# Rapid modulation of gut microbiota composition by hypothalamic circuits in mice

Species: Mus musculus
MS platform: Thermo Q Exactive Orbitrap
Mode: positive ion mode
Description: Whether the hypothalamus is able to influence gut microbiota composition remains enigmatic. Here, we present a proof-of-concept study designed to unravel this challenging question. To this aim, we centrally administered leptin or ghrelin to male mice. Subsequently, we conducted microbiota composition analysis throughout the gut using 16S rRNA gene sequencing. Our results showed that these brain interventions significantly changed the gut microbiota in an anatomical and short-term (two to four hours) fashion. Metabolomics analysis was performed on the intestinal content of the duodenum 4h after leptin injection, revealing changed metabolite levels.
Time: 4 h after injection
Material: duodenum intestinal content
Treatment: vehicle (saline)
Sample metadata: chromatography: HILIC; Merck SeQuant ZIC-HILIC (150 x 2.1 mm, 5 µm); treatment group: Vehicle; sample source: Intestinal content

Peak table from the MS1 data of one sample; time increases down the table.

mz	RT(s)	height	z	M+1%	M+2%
110.071	968	1.6e6	-	-	-
178.059	968	1.5e6	-	-	-
118.079	968	1.4e6	1	5	-
164.085	968	6.8e5	-	-	-
157.074	968	4.9e5	-	-	-
156.084	968	2.8e5	-	-	-
156.082	968	2.3e5	-	-	-
93.045	968	1.0e5	-	-	-
156.066	968	8.4e4	-	-	-
187.070	972	6.2e5	-	-	-
114.099	972	3.9e5	-	-	-
164.091	972	3.0e5	-	-	-
312.177	972	3.0e5	-	-	-
200.041	972	2.7e5	-	-	-
306.159	972	2.0e5	-	-	-
90.058	972	1.8e5	-	-	-
256.001	972	1.1e5	-	-	-
191.102	972	4.7e4	-	-	-
118.075	972	4.5e4	-	-	-
124.100	975	1.9e6	-	-	-
74.060	975	1.7e6	-	-	-
150.076	975	1.6e6	-	-	-
72.081	975	1.4e6	-	-	-
86.096	975	1.1e6	1	5	-
111.055	975	9.5e5	-	-	-
114.071	975	9.4e5	-	-	-
116.107	975	6.9e5	-	-	-
125.071	975	5.2e5	-	-	-
118.066	975	4.6e5	-	-	-
114.073	975	4.4e5	-	-	-
130.050	975	4.1e5	-	-	-
203.139	975	4.1e5	-	-	-
61.029	975	3.8e5	-	-	-
189.123	975	3.8e5	-	-	-
105.070	975	2.6e5	-	-	-
187.108	975	2.5e5	-	-	-
144.066	975	2.3e5	-	-	-
201.123	975	2.1e5	-	-	-
229.155	975	2.1e5	-	-	-
160.133	975	2.1e5	-	-	-
